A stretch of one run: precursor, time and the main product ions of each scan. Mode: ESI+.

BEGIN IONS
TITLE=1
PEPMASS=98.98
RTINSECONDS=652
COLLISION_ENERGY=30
56.966 4
57.046 100
58.029 5
83.013 3
END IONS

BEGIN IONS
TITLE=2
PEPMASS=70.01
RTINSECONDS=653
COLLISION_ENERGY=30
57.399 100
END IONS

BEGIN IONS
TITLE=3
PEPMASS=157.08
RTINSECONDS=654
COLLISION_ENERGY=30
56.966 63
70.066 29
95.086 43
97.065 34
111.081 35
115.964 45
116.071 44
116.108 36
133.975 100
139.076 42
END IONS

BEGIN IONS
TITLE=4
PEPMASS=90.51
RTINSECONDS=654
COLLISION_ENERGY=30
73.100 96
73.431 100
79.579 90
END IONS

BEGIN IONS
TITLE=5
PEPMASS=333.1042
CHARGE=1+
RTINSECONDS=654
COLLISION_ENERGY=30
230.046 4
333.104 100
END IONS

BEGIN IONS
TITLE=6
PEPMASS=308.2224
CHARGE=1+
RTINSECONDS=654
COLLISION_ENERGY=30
86.097 100
93.070 9
107.086 10
110.119 7
132.102 76
135.117 36
136.909 7
149.133 17
177.127 8
238.919 8
262.858 8
308.220 12
END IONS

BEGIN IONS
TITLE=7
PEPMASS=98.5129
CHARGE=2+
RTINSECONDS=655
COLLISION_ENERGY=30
56.966 8
57.046 100
58.030 3
116.995 7
END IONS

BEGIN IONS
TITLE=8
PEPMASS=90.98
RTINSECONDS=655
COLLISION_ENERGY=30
53.791 100
58.195 88
81.827 85
END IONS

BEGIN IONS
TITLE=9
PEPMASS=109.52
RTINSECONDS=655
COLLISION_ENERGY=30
72.938 3
77.999 3
86.007 4
87.005 100
96.010 29
END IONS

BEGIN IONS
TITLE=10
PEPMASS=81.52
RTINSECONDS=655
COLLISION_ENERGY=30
62.634 75
73.139 100
75.615 76
END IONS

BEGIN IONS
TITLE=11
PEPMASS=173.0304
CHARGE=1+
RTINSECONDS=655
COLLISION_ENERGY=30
99.004 8
107.951 5
122.020 40
125.961 10
130.967 7
132.004 6
148.977 47
149.941 3
149.979 4
150.015 100
173.031 6
END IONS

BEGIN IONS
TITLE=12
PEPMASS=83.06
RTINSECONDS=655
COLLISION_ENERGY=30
55.422 49
56.050 79
83.061 100
END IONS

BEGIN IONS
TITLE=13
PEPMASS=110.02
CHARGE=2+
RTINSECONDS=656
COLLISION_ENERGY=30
56.966 2
72.938 3
76.516 7
77.999 3
85.521 5
86.007 3
86.506 3
87.005 100
87.507 5
88.005 3
96.010 28
96.511 2
97.010 3
98.513 7
113.964 25
131.974 18
END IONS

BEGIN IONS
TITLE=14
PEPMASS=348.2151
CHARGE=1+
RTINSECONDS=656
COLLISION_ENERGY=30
219.173 11
274.915 13
348.216 100
END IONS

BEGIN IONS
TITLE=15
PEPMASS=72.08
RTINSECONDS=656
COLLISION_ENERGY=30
53.039 1
55.055 60
56.050 2
56.059 2
57.058 21
72.082 100
END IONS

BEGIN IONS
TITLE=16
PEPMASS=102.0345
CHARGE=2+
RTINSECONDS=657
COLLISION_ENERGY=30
56.966 50
59.061 30
60.045 100
61.041 6
61.049 3
67.511 20
76.516 15
79.018 21
85.521 3
88.024 28
END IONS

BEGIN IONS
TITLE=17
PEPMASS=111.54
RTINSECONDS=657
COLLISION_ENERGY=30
56.966 80
86.019 65
88.005 52
88.024 60
97.010 100
98.008 41
END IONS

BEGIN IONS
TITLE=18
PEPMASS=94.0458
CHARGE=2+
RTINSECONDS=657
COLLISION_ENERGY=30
59.522 13
60.022 2
62.024 5
68.527 11
71.030 100
71.530 16
72.029 10
77.533 2
80.035 68
80.536 11
81.034 7
82.538 11
83.038 2
89.040 4
91.543 4
100.025 4
118.035 3
END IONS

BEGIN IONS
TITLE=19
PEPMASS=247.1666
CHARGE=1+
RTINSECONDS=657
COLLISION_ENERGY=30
108.899 2
124.087 100
125.090 4
165.114 3
END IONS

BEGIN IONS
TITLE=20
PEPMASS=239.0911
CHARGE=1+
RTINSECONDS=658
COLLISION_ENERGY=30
69.910 4
89.060 6
119.050 10
147.044 28
175.039 100
199.991 4
207.066 81
END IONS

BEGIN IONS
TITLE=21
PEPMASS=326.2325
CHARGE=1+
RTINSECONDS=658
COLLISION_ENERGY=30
69.071 2
79.055 3
81.071 7
83.050 8
86.097 100
93.070 8
95.086 2
107.086 3
131.086 3
132.102 63
133.101 15
135.117 15
149.132 10
151.112 3
153.128 2
159.118 6
177.128 9
262.216 5
END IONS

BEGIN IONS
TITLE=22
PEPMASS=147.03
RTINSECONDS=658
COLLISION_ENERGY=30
64.928 7
72.082 6
84.045 2
97.008 4
122.019 5
123.965 37
124.015 100
142.025 31
147.031 12
END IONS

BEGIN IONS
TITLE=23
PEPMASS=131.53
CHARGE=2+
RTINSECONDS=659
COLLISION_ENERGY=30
56.966 19
60.045 13
76.516 46
85.521 50
87.005 100
87.506 10
88.005 40
88.024 76
89.003 13
96.010 29
97.010 86
97.029 62
98.008 35
98.513 23
99.513 41
99.532 11
100.511 11
106.015 13
108.518 18
113.964 13
115.965 9
133.975 10
END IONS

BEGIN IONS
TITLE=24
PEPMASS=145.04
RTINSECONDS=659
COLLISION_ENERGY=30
59.061 2
60.958 2
62.930 13
72.082 3
79.019 2
80.017 2
81.015 14
84.960 3
89.022 2
90.020 18
97.008 7
99.025 2
99.045 3
103.956 2
121.967 71
122.020 100
END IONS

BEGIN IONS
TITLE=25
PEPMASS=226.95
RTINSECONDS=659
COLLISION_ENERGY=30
84.961 40
90.977 100
95.086 4
102.971 12
116.973 3
117.980 25
119.976 6
120.981 4
123.945 4
132.968 3
143.998 14
144.993 5
146.961 6
161.970 16
162.008 46
163.003 15
163.941 10
163.965 3
179.980 3
180.018 16
181.951 18
209.153 7
END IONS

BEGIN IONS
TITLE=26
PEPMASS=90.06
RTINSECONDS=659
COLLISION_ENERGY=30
56.966 22
57.719 20
72.045 23
72.082 100
77.476 18
END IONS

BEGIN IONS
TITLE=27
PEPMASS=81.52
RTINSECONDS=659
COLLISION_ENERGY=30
54.035 100
78.277 90
END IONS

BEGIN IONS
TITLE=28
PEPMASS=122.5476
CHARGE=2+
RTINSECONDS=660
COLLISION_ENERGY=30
56.966 34
58.505 5
67.511 14
70.013 5
76.516 14
79.019 61
79.520 3
88.024 100
88.526 5
90.526 4
97.029 11
99.531 6
END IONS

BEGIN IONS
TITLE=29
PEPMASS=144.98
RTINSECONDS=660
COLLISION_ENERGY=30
59.061 2
62.930 14
80.017 2
81.015 14
84.960 4
88.024 3
89.022 4
90.020 21
97.008 7
99.044 3
103.956 2
121.966 77
122.020 100
144.982 5
END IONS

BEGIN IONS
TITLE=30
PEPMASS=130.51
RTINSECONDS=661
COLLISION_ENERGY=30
56.966 3
60.045 3
77.999 5
79.018 2
86.007 4
87.005 100
88.005 16
88.024 23
96.010 21
97.010 25
97.029 13
106.015 3
113.964 11
115.965 2
END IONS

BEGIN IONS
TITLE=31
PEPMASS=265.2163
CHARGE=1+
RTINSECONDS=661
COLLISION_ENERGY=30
61.087 41
81.071 49
93.071 46
95.086 85
123.117 100
135.117 43
138.867 44
147.116 45
149.133 56
162.119 40
172.953 59
209.840 40
247.206 72
END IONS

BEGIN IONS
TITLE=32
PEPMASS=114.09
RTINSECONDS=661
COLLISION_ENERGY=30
62.024 3
71.030 100
74.061 2
80.035 48
83.039 3
91.002 3
94.046 2
96.082 3
100.025 2
114.092 20
END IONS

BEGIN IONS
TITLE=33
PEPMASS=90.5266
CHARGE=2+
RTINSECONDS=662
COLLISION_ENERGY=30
71.927 85
73.537 85
84.685 82
165.151 100
END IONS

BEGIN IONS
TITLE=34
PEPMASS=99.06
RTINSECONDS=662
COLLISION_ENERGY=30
55.055 2
57.046 100
57.070 2
59.061 3
82.029 3
83.086 5
END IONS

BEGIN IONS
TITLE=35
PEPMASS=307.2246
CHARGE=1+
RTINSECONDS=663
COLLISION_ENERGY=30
68.549 19
74.819 19
93.826 19
117.642 18
177.701 18
250.270 19
297.620 23
307.226 100
END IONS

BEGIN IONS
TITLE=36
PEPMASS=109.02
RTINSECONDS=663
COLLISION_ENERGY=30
72.938 2
77.999 3
86.007 8
87.005 100
95.012 2
96.010 26
END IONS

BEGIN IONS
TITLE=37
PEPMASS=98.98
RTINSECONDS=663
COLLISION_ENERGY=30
56.966 2
57.046 100
58.030 2
83.014 3
END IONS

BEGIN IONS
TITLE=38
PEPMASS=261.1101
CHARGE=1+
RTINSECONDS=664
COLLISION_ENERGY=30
90.978 100
111.923 6
111.962 5
172.953 32
190.964 31
261.109 58
END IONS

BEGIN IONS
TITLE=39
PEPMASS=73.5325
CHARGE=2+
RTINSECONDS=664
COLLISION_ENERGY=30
50.273 4
54.865 4
55.675 3
56.050 100
56.058 15
57.034 44
57.071 11
59.133 4
75.045 4
83.369 3
129.564 4
END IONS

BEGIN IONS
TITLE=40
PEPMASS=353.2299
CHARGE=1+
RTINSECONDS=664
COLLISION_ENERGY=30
77.980 4
78.047 4
147.963 4
178.939 4
185.894 4
224.126 13
236.792 4
281.241 4
336.144 4
353.230 100
END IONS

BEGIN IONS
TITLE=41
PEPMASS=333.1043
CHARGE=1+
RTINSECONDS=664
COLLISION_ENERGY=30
93.037 1
230.045 4
333.103 100
END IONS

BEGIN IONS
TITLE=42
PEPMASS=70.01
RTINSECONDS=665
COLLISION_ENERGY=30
53.382 100
END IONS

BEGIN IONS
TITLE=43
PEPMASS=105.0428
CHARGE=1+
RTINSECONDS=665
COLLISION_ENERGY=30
58.066 35
60.082 5
60.958 18
64.017 100
88.076 3
90.020 12
END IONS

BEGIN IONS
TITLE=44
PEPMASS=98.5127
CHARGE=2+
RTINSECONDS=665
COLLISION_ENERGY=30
56.050 3
56.966 7
57.046 100
58.030 2
81.070 2
116.995 8
END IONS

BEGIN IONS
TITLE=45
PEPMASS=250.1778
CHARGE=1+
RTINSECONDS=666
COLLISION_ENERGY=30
58.066 53
59.050 67
84.960 100
102.042 52
143.998 64
221.853 66
250.176 63
END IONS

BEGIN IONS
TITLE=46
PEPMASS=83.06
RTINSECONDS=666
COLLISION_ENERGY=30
59.625 47
72.356 44
76.070 46
83.061 100
END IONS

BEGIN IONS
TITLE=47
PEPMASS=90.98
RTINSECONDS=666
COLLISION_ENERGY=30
65.604 95
72.829 97
74.220 96
82.361 100
END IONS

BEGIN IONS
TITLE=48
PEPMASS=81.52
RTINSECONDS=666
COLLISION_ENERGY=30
50.560 73
54.035 100
54.603 88
70.307 71
72.997 70
79.055 87
END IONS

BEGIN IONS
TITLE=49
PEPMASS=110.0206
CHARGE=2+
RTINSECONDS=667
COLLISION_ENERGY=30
72.938 2
76.516 5
85.521 5
86.007 2
86.506 3
87.005 100
87.506 6
88.005 2
88.024 2
96.010 30
96.511 2
97.010 3
98.513 8
113.964 24
131.975 17
END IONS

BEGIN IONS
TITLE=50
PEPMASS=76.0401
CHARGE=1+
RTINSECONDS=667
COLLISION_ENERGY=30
57.301 20
58.030 100
76.040 98
END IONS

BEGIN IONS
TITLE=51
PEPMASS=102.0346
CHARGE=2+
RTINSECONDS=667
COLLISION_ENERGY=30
56.966 39
58.506 2
59.061 32
60.045 100
61.041 6
61.048 6
67.511 12
76.516 15
79.019 9
88.024 26
97.029 4
END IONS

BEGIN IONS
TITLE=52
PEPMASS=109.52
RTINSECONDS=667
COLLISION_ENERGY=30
72.938 2
77.999 4
86.007 5
87.005 100
96.010 26
END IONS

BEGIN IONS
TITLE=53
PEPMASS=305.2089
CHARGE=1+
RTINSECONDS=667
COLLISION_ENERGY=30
90.977 1
228.977 1
305.209 100
END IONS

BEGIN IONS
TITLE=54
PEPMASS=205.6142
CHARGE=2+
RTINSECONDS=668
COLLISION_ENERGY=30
67.312 6
118.908 6
126.148 6
139.983 7
140.983 11
141.979 100
159.989 8
183.006 14
222.696 7
279.310 7
311.138 6
END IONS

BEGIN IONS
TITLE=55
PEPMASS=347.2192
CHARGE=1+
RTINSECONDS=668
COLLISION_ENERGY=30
80.949 18
112.843 16
114.962 14
162.034 15
223.746 13
305.209 71
305.865 15
347.220 100
END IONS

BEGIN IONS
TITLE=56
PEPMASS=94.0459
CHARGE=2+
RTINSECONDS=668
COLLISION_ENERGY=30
50.517 3
59.522 12
62.024 3
68.527 12
71.030 100
71.530 13
72.029 9
80.035 66
80.536 12
81.034 8
82.538 9
89.040 4
91.543 4
100.025 5
118.035 5
END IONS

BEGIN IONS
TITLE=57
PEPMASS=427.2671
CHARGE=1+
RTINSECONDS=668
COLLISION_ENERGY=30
65.146 3
66.611 3
108.756 3
125.826 3
169.365 3
228.814 3
251.123 3
427.266 100
END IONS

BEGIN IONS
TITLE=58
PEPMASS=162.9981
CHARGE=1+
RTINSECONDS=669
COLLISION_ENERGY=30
80.946 5
84.960 4
89.060 3
98.956 3
100.025 16
105.034 24
116.967 40
118.035 21
122.019 2
123.081 14
139.982 100
140.030 52
140.982 4
END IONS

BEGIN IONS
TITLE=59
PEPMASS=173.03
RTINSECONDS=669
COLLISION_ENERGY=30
99.004 7
107.951 3
109.101 2
122.019 41
125.961 14
130.967 8
132.003 5
148.977 45
150.015 100
173.031 6
END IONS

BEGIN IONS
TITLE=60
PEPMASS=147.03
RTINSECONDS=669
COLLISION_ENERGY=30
64.928 7
72.082 4
84.045 3
97.008 4
122.019 5
123.965 40
124.015 100
142.025 33
147.031 11
END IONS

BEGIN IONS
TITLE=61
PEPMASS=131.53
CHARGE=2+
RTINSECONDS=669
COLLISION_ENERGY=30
56.966 13
60.045 11
76.516 45
85.521 40
87.005 100
87.506 11
88.005 49
88.024 70
89.003 12
96.010 20
97.010 72
97.029 42
98.008 24
98.513 22
99.513 33
99.531 8
100.511 8
106.015 8
108.518 13
113.964 13
115.965 7
133.975 9
END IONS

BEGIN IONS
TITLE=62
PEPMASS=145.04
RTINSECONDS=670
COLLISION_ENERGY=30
59.061 4
62.930 14
80.017 3
81.015 17
84.960 3
88.024 3
89.022 3
90.020 23
97.008 6
99.026 3
99.044 3
121.967 85
122.020 100
END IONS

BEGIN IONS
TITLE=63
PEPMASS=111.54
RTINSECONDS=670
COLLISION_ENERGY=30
56.966 28
87.005 76
88.005 23
88.024 23
97.010 100
98.008 20
END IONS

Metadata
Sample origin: Zea mays
Instrument: Thermo Q Exactive Orbitrap
Study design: Maize plants were grown under different temperature regimes (normal, hot day, hot day and hot night). Developing kernels were sampled at several days after pollination.
Method: positive mode
Material: Maize kernel
Treatment: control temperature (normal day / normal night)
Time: 16 days after pollination
Sample: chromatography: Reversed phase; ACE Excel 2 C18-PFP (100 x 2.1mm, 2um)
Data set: 2014 Biotron Experiment Metabolites
Accession: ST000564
